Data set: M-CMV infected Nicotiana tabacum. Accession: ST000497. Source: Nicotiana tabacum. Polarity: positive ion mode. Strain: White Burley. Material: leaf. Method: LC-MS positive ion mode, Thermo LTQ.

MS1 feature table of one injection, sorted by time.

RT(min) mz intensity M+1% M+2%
6.07 669.9 1.2e4 - -
6.07 465.7 1.1e4 - -
6.07 672.6 1.1e4 - -
6.07 427.5 1.0e4 - -
6.07 659.6 9.7e3 - -
6.08 704.8 5.0e4 - -
6.08 909.7 4.8e4 47 -
6.08 887.8 4.5e4 71 -
6.08 765.8 4.4e4 - -
6.08 965.4 4.3e4 - -
6.08 86.3 4.2e4 - -
6.08 864.9 4.2e4 55 -
6.08 907.3 4.1e4 - -
6.08 747.8 3.7e4 - -
6.08 782.6 3.5e4 - -
6.08 721.9 3.5e4 - -
6.08 914.7 3.2e4 - -
6.08 911.9 2.8e4 - -
6.08 816.7 2.7e4 - -
6.08 856.7 2.7e4 - -
6.08 853.8 2.7e4 - -
6.08 691.6 2.7e4 - -
6.08 823.9 2.6e4 - -
6.08 896.8 2.5e4 43 -
6.08 833.7 2.5e4 - -
6.08 462.2 2.4e4 - -
6.08 948.5 2.2e4 34 -
6.08 928.6 2.1e4 - -
6.08 774.8 2.0e4 - -
6.08 861.1 2.0e4 - -
6.08 336.5 1.7e4 - -
6.08 838.6 1.7e4 - -
6.08 623.6 1.5e4 - -
6.08 585.9 1.5e4 - -
6.08 673.8 1.5e4 - -
6.08 744.5 1.4e4 - -
6.08 993.0 1.3e4 - -
6.08 900.0 1.3e4 - -
6.08 685.5 1.3e4 - -
6.08 446.6 1.2e4 - -
6.08 200.1 1.1e4 - -
6.08 323.0 1.1e4 - -
6.08 668.6 1.1e4 - -
6.08 439.5 1.0e4 - -
6.08 190.1 1.0e4 - -
6.08 189.1 1.0e4 - -
6.09 210.2 5.7e4 - -
6.09 748.9 4.9e4 30 29
6.09 834.9 4.7e4 75 -
6.09 702.6 4.5e4 49 -
6.09 766.6 3.9e4 61 -
6.09 203.2 3.7e4 - -
6.09 884.9 3.6e4 - -
6.09 849.9 3.5e4 81 -
6.09 906.8 3.4e4 - -
6.09 824.8 3.4e4 - -
6.09 780.7 3.4e4 69 -
6.09 848.9 3.3e4 - -
6.09 819.8 3.3e4 76 -
6.09 889.9 3.1e4 - -
6.09 846.7 3.1e4 - -
6.09 209.2 2.9e4 - -
6.09 683.7 2.9e4 - -
6.09 901.7 2.9e4 86 -
6.09 822.0 2.7e4 80 -
6.09 838.2 2.7e4 - -
6.09 934.0 2.7e4 - -
6.09 784.7 2.7e4 - -
6.09 644.5 2.6e4 65 -
6.09 208.2 2.6e4 - -
6.09 585.6 2.6e4 - -
6.09 708.9 2.5e4 57 -
6.09 858.1 2.5e4 - -
6.09 981.7 2.4e4 - -
6.09 961.2 2.4e4 - -
6.09 641.8 2.3e4 59 -
6.09 636.7 2.3e4 - -
6.09 983.3 2.2e4 - -
6.09 870.7 2.2e4 78 -
6.09 860.0 2.2e4 - -
6.09 841.8 2.1e4 - -
6.09 975.8 2.1e4 - -
6.09 985.1 2.0e4 - -
6.09 862.7 2.0e4 - -
6.09 407.7 2.0e4 - -
6.09 692.9 1.9e4 - -
6.09 679.8 1.9e4 - -
6.09 959.3 1.9e4 - -
6.09 670.9 1.9e4 - -
6.09 731.8 1.8e4 53 -
6.09 646.6 1.8e4 - -
6.09 619.9 1.8e4 - -
6.09 858.7 1.7e4 - -
6.09 752.9 1.6e4 - -
6.09 869.9 1.6e4 - -
6.09 461.8 1.6e4 - -
6.09 674.7 1.6e4 - -
6.09 991.2 1.5e4 - -
6.09 901.1 1.4e4 - -
6.09 360.5 1.4e4 - -
6.09 295.2 1.3e4 - -
6.09 643.6 1.3e4 - -
6.09 723.9 1.3e4 - -
6.09 977.1 1.3e4 - -
6.09 648.7 1.2e4 - -
6.09 107.0 1.2e4 - -
6.09 567.6 1.2e4 - -
6.09 568.8 1.1e4 - -
6.09 885.8 5.7e4 80 -
6.09 829.9 5.1e4 70 -
6.09 941.8 4.5e4 45 -
6.09 876.8 4.5e4 77 -
6.09 832.0 4.0e4 72 -
6.09 904.8 4.0e4 - -
6.09 406.6 3.9e4 - -
6.09 611.6 3.4e4 64 -
6.09 649.8 3.4e4 49 -
6.09 654.6 3.2e4 - -
6.09 864.0 3.2e4 - -
6.09 639.8 3.2e4 - -
6.09 836.8 3.1e4 - -
6.09 842.6 3.0e4 - -
6.09 845.7 2.5e4 - -
6.09 689.6 2.4e4 55 -
6.09 859.6 2.3e4 - -
6.09 829.0 2.2e4 - -
6.09 985.9 2.1e4 - -
6.09 728.8 2.1e4 50 -
6.09 763.7 2.0e4 67 -
6.09 105.9 2.0e4 - -
6.09 958.0 2.0e4 - -
6.09 893.7 1.9e4 - -
6.09 973.0 1.8e4 - -
6.09 977.8 1.5e4 - -
6.09 207.2 1.4e4 - -
6.09 666.6 1.4e4 - -
6.09 868.8 1.2e4 - -
6.10 779.8 4.0e4 - -
6.10 740.9 3.7e4 - -
6.10 788.9 3.6e4 - -
6.10 761.9 3.3e4 - -
6.10 754.8 3.1e4 67 -
6.10 922.1 3.1e4 68 -
6.10 891.6 3.0e4 52 -
6.10 993.8 2.8e4 - -
6.10 756.6 2.6e4 46 -
6.10 979.9 2.5e4 - -
6.10 790.9 2.1e4 - -
6.10 656.4 2.0e4 - -
6.10 929.2 2.0e4 - -
6.10 440.4 2.0e4 - -
6.10 537.5 1.9e4 - -
6.10 913.8 1.9e4 - -
6.10 686.4 1.8e4 - -
6.10 874.9 1.8e4 81 -
6.10 605.8 1.8e4 - -
6.10 722.8 1.7e4 - -
6.10 746.8 1.6e4 - -
6.10 680.7 1.6e4 - -
6.10 920.8 1.5e4 - -
6.10 764.0 1.5e4 - -
6.10 445.5 1.5e4 - -
6.10 895.0 1.4e4 - -
6.10 624.8 1.4e4 - -
6.10 532.4 1.4e4 - -
6.10 104.0 1.3e4 - -
6.10 606.6 1.2e4 - -
6.10 153.1 1.2e4 - -
6.10 509.6 1.1e4 - -
6.10 725.9 1.0e4 - -
6.10 530.5 1.0e4 - -
6.10 638.6 1.0e4 - -
6.11 881.2 4.2e4 - -
6.11 454.1 3.5e4 38 -
6.11 659.8 2.8e4 - -
6.11 989.9 2.4e4 - -
6.11 899.6 1.6e4 - -
6.11 753.9 1.6e4 - -
6.11 433.5 1.6e4 - -
6.11 661.8 1.3e4 - -
6.11 274.4 9.8e3 - -
6.12 797.5 3.9e4 - -
6.12 695.1 2.9e4 - -
6.12 872.7 2.3e4 65 -
6.12 893.2 1.9e4 - -
6.12 857.3 1.3e4 - -
6.12 412.8 4.5e4 - -
6.12 426.4 2.7e4 - -
6.12 265.2 2.6e4 - -
6.12 297.3 1.2e4 - -
6.12 520.4 1.0e4 - -
6.13 960.2 3.2e4 - -
6.13 915.8 2.3e4 - -
6.13 979.7 1.3e4 - -
6.14 587.4 1.5e4 - -
6.14 792.7 2.7e4 - -
6.14 919.8 1.9e4 - -
6.14 743.0 1.5e4 - -
6.14 536.3 1.1e4 - -
6.15 619.5 2.3e4 - -
6.15 653.6 1.9e4 - -
6.15 683.4 1.6e4 - -
6.15 831.8 1.3e4 - -
6.15 817.8 1.2e4 - -
6.15 598.3 1.0e4 - -
6.16 876.7 3.7e4 - -
6.16 586.1 3.5e4 - -
6.16 551.6 1.7e4 - -
6.16 918.8 1.4e4 - -
6.16 685.6 1.4e4 - -
6.16 822.4 1.1e4 - -
6.17 916.5 4.4e4 - -
6.17 592.8 4.4e4 - -
6.17 654.0 3.5e4 65 -
6.17 981.1 3.3e4 - -
6.17 824.2 2.3e4 - -
6.17 313.5 2.3e4 - -
6.17 301.4 2.3e4 - -
6.17 835.8 1.8e4 - -
6.17 834.8 1.8e4 - -
6.17 568.7 1.7e4 - -
6.17 782.4 1.3e4 - -
6.17 642.6 1.2e4 - -
6.17 271.3 1.1e4 - -
6.17 337.5 1.1e4 - -
6.17 959.8 1.0e4 - -
6.17 843.6 9.5e3 - -
6.17 906.2 5.1e4 88 -
6.17 908.2 4.2e4 - -
6.17 938.5 2.6e4 - -
6.17 890.9 2.5e4 - -
6.17 902.7 2.5e4 - -
6.17 853.8 2.3e4 - -
6.17 971.0 2.0e4 - -
6.17 892.6 1.8e4 - -
6.17 684.5 1.8e4 - -
6.17 787.6 1.6e4 - -
6.17 754.5 1.5e4 - -
6.17 811.8 1.5e4 - -
6.17 895.8 1.2e4 - -
6.17 884.9 9.6e3 - -
6.18 615.8 5.6e4 42 -
6.18 586.4 3.3e4 - -
6.18 698.5 2.7e4 - -
6.18 852.6 1.5e4 - -
6.18 665.4 1.0e4 - -
6.19 575.8 3.8e4 51 24
6.19 825.6 2.0e4 - -
6.19 876.1 1.8e4 - -
6.19 865.5 1.6e4 - -
6.19 857.8 1.3e4 - -
6.19 618.9 1.2e4 - -
6.19 575.1 1.2e4 - -
6.19 942.5 1.1e4 - -
6.19 733.7 1.1e4 - -
6.19 732.7 1.1e4 - -
6.19 239.5 9.6e3 - -
6.20 905.8 3.7e4 - -
6.20 890.4 3.5e4 - -
6.20 940.6 2.5e4 - -
6.20 878.8 2.4e4 - -
6.20 910.1 2.1e4 - -
6.20 984.3 1.9e4 - -
6.20 160.4 1.8e4 - -
6.20 821.8 1.6e4 - -
6.20 972.4 1.5e4 - -
6.20 975.9 1.5e4 - -
6.20 192.1 1.4e4 - -
6.20 919.6 1.3e4 - -
6.20 827.8 1.2e4 - -
6.20 664.5 1.0e4 - -
6.20 332.3 1.0e4 - -
6.20 761.5 1.0e4 - -
6.20 777.8 9.9e3 - -
6.20 643.7 9.8e3 - -
6.20 969.9 3.5e4 - -
6.20 639.8 2.7e4 62 -
6.20 786.2 1.8e4 - -
6.20 810.7 1.8e4 - -
6.20 603.8 1.2e4 - -
6.20 606.9 1.1e4 - -
6.21 624.5 5.5e4 - -
6.21 600.6 4.2e4 54 -
6.21 762.6 3.7e4 44 -
6.21 876.9 3.4e4 - -
6.21 593.6 3.2e4 - -
6.21 808.7 2.7e4 46 -
6.21 912.9 1.8e4 - -
6.21 871.7 1.7e4 - -
6.21 893.6 1.7e4 - -
6.21 836.6 1.5e4 83 -
6.21 950.7 1.4e4 - -
6.21 948.0 1.4e4 66 -
6.21 758.7 1.4e4 - -
6.21 617.8 1.3e4 - -
6.21 757.7 1.3e4 - -
6.21 650.6 1.2e4 - -
6.21 583.5 1.2e4 - -
6.21 682.7 1.1e4 - -
6.21 644.6 1.0e4 64 -
6.21 430.6 1.0e4 - -
6.22 760.3 1.8e4 - -
6.22 766.1 1.7e4 - -
6.22 924.4 1.5e4 - -
6.22 953.3 1.5e4 - -
6.22 920.0 1.4e4 - -
6.22 883.9 1.3e4 - -
6.22 658.5 1.3e4 - -
6.22 999.6 1.3e4 - -
6.22 623.9 1.2e4 - -
6.23 599.8 5.0e4 - -
6.23 631.8 4.3e4 - -
6.23 962.2 4.0e4 - -
6.23 652.0 2.3e4 - -
6.23 841.5 2.0e4 - -
6.23 955.9 1.9e4 81 -
6.23 397.5 1.9e4 - -
6.23 750.7 1.5e4 69 -
6.23 552.6 1.3e4 52 -
6.23 388.3 1.2e4 - -
6.23 868.0 1.1e4 - -
6.23 668.6 1.1e4 63 -
6.23 703.7 1.1e4 - -
6.23 728.5 2.3e4 75 -
6.23 741.7 2.3e4 - -
6.23 652.5 1.9e4 - -
6.23 822.8 1.9e4 - -
6.23 864.1 1.9e4 - -
6.23 854.8 1.8e4 - -
6.23 865.0 1.8e4 - -
6.23 793.6 1.7e4 - -
6.23 585.7 1.7e4 - -
6.23 409.3 1.5e4 - -
6.23 964.1 1.4e4 - -
6.23 884.4 1.2e4 - -
6.23 683.6 1.2e4 - -
6.23 431.6 1.1e4 - -
6.23 726.8 1.1e4 - -
6.23 680.0 1.1e4 - -
6.23 686.6 1.0e4 - -
6.24 854.2 2.8e4 - -
6.24 783.8 2.8e4 - -
6.24 789.8 2.4e4 - -
6.24 907.9 2.3e4 - -
6.24 429.6 1.8e4 - -
6.24 795.6 1.8e4 - -
6.24 896.5 1.5e4 - -
6.24 192.9 1.1e4 - -
6.24 679.7 9.6e3 - -
6.25 654.6 5.4e4 - -
6.25 856.6 1.5e4 - -
6.25 818.6 9.6e3 - -
6.26 619.5 2.4e4 45 -
6.26 941.5 1.5e4 - -
6.26 839.8 1.4e4 - -
6.26 566.6 1.0e4 - -
6.26 734.9 1.0e4 - -
6.26 887.7 3.6e4 - -
6.26 764.5 3.5e4 49 -
6.26 632.7 2.2e4 - -
6.26 940.0 1.9e4 69 -
6.26 766.7 1.8e4 - -
6.26 921.8 1.8e4 - -
6.26 792.3 1.6e4 - -
6.26 419.4 1.2e4 - -
6.26 910.5 1.1e4 - -
6.26 674.4 1.1e4 - -
6.26 994.3 1.0e4 - -
6.26 670.4 1.0e4 - -
6.26 830.3 1.0e4 - -
6.26 892.2 1.0e4 - -
6.27 937.8 4.0e4 - -
6.27 877.8 3.4e4 - -
6.27 845.3 2.9e4 82 -
6.27 655.5 2.6e4 - -
6.27 771.5 2.3e4 - -
6.27 908.6 2.1e4 - -
6.27 659.9 1.6e4 - -
6.27 949.8 1.5e4 - -
6.27 837.4 1.4e4 - -
6.27 445.5 1.3e4 - -
6.27 948.6 1.3e4 - -
6.27 985.9 1.2e4 81 -
6.27 866.0 1.1e4 - -
6.27 673.6 9.9e3 - -
6.27 975.6 9.8e3 - -
6.27 868.5 9.7e3 - -
6.27 861.7 9.5e3 - -
6.28 845.6 3.7e4 - -
6.28 840.5 3.6e4 - -
6.28 802.6 3.5e4 - -
6.28 637.6 1.9e4 - -
6.28 638.6 1.8e4 - -
6.28 720.8 1.4e4 - -
6.28 538.3 1.4e4 - -
6.28 858.3 9.7e3 - -
6.28 760.7 9.7e3 - -
6.28 699.6 4.1e4 - -
6.28 141.1 3.3e4 - -
6.28 738.6 2.3e4 44 -
